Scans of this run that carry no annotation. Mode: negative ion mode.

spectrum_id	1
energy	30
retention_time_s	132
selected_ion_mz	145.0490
m/z	intensidad (%)
83.0486	72.1
100.9317	17.8
101.0592	100.0
115.9193	79.6

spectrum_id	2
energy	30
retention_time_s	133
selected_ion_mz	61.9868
m/z	intensidad (%)
61.9868	100.0

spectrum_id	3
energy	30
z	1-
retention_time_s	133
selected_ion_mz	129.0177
m/z	intensidad (%)
51.4898	42.1
66.6957	38.3
85.0279	100.0
107.3835	38.8

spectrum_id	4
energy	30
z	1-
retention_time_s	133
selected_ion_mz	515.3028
m/z	intensidad (%)
61.9867	1.2
96.9584	1.5
173.8824	1.3
515.3030	100.0

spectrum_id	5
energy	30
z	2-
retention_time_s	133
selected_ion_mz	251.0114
m/z	intensidad (%)
79.9557	100.0
80.9636	4.0
203.5210	22.4
204.0221	3.2
211.0327	74.3
211.5345	9.7
251.0114	64.6
342.1096	12.0
407.0423	3.0
421.0585	6.0
422.0658	14.0

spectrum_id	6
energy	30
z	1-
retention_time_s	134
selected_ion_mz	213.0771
m/z	intensidad (%)
63.9608	4.7
64.9687	12.5
65.0266	0.8
68.0483	0.8
92.0488	1.6
93.0522	1.4
106.9233	1.1
126.0466	1.0
142.0036	1.2
147.0991	5.1
149.1147	8.1
182.9909	0.9
197.9892	1.0
213.0768	100.0

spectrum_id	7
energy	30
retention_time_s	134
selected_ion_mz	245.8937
m/z	intensidad (%)
61.9867	100.0
199.9004	35.4
245.8939	30.9

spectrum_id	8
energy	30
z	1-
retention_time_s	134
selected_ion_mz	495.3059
m/z	intensidad (%)
61.9868	100.0

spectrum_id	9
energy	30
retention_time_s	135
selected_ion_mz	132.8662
m/z	intensidad (%)
60.6636	1.5
90.1120	1.6
92.4332	1.4
130.7633	1.4
132.8661	100.0

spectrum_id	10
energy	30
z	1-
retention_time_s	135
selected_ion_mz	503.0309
m/z	intensidad (%)
151.0384	3.0
283.0963	14.5
313.1084	3.6
343.1172	16.5
423.0737	100.0

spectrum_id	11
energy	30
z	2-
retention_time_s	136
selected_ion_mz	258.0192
m/z	intensidad (%)
79.9557	100.0
210.5288	72.9
211.0299	7.4
218.0407	39.4
218.5414	5.3
221.8411	5.7
258.0192	70.0
356.1262	5.2
421.0584	7.9
435.0729	11.8
436.0811	7.9

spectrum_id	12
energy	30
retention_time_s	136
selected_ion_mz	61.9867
m/z	intensidad (%)
61.9867	100.0

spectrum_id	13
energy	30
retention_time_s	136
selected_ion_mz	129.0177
m/z	intensidad (%)
54.7644	71.1
69.1044	81.2
69.1692	70.7
80.3147	69.3
81.3519	88.3
85.0284	100.0
104.2997	74.9
106.8157	74.0

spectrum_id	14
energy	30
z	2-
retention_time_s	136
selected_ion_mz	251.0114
m/z	intensidad (%)
61.9868	8.1
79.9557	100.0
80.9635	5.0
203.5208	21.9
211.0327	78.7
211.5347	12.3
251.0112	65.3
342.1094	12.5
407.0434	3.2
421.0571	6.5
422.0649	17.3

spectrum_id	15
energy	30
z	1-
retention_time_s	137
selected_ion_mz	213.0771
m/z	intensidad (%)
52.0334	0.8
63.9609	6.2
64.9687	13.3
86.0646	0.9
118.8570	1.0
125.0592	1.4
141.0004	1.2
147.0996	4.6
149.1152	8.8
197.9909	1.3
213.0768	100.0

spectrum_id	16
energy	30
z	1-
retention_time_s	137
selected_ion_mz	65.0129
m/z	intensidad (%)
58.4065	1.0
65.0129	100.0

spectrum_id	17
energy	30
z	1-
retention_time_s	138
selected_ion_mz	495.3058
m/z	intensidad (%)
61.9868	100.0

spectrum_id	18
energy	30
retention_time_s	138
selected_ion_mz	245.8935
m/z	intensidad (%)
61.9867	100.0
199.8997	40.2
245.8935	25.7

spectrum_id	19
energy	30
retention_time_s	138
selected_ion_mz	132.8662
m/z	intensidad (%)
58.3477	1.5
79.4011	1.6
79.6433	1.7
103.5090	1.6
132.8661	100.0

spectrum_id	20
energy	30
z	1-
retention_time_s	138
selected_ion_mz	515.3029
m/z	intensidad (%)
96.9584	2.2
319.9590	1.3
436.8622	1.6
515.3029	100.0

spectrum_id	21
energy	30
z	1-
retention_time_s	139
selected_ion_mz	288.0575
m/z	intensidad (%)
61.8576	51.0
62.0837	49.1
70.3759	55.4
78.1223	55.4
84.1268	46.1
85.8021	41.7
129.6362	49.8
132.1510	52.8
197.0670	100.0
209.6920	53.4

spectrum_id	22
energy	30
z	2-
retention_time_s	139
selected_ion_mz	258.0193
m/z	intensidad (%)
79.9557	100.0
210.5288	73.5
211.0305	6.9
218.0407	38.2
221.8408	8.1
258.0193	72.1
421.0540	8.6
435.0761	9.6
436.0805	5.2

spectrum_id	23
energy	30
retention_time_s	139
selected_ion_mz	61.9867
m/z	intensidad (%)
61.9867	100.0

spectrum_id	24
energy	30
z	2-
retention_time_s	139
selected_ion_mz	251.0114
m/z	intensidad (%)
61.9867	4.7
79.9558	100.0
80.9636	3.7
200.0373	6.7
203.5210	20.5
211.0329	79.4
211.5348	5.6
251.0116	63.6
342.1086	12.8
421.0574	4.7
422.0662	12.0

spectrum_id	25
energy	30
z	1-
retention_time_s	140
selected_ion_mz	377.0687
m/z	intensidad (%)
189.0543	3.3
253.1217	10.9
297.1120	95.2
377.0687	100.0

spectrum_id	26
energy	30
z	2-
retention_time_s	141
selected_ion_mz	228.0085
m/z	intensidad (%)
79.9557	100.0
80.6080	3.8
80.9632	11.6
88.4496	3.6
93.9836	3.2
126.9448	3.1
135.9204	3.7
148.0388	86.7
165.7365	3.4
185.9967	4.1
188.0297	91.0
188.5318	7.1
189.0540	6.2
201.1319	5.9
269.0120	34.8
376.0610	6.6
391.9410	4.2

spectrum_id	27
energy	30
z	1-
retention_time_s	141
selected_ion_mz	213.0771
m/z	intensidad (%)
60.9114	0.8
62.8857	0.8
63.9607	4.3
64.9687	13.2
93.0523	1.5
136.0422	1.0
141.0005	1.3
147.0992	5.5
149.1151	8.7
169.0487	1.3
177.9014	1.5
197.9894	1.5
213.0768	100.0

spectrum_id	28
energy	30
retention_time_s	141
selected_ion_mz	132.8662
m/z	intensidad (%)
74.6873	1.3
78.7776	1.4
122.9941	1.4
132.8661	100.0

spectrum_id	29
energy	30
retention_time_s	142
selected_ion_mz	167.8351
m/z	intensidad (%)
132.8661	100.0
167.8351	18.1

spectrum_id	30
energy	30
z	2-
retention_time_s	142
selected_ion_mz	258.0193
m/z	intensidad (%)
79.9557	100.0
210.5287	84.7
211.0304	10.0
218.0406	34.3
219.8441	6.5
221.8410	10.0
258.0193	64.6
356.1262	4.4
421.0588	7.0
435.0741	10.5
436.0829	7.1

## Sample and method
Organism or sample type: Homo sapiens
Instrument: Thermo Q Exactive Plus Orbitrap
Method: HILIC, negative mode
Material: jejunum lumen supernatant
Time: time point 12
This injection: factor: Time point 12
Project: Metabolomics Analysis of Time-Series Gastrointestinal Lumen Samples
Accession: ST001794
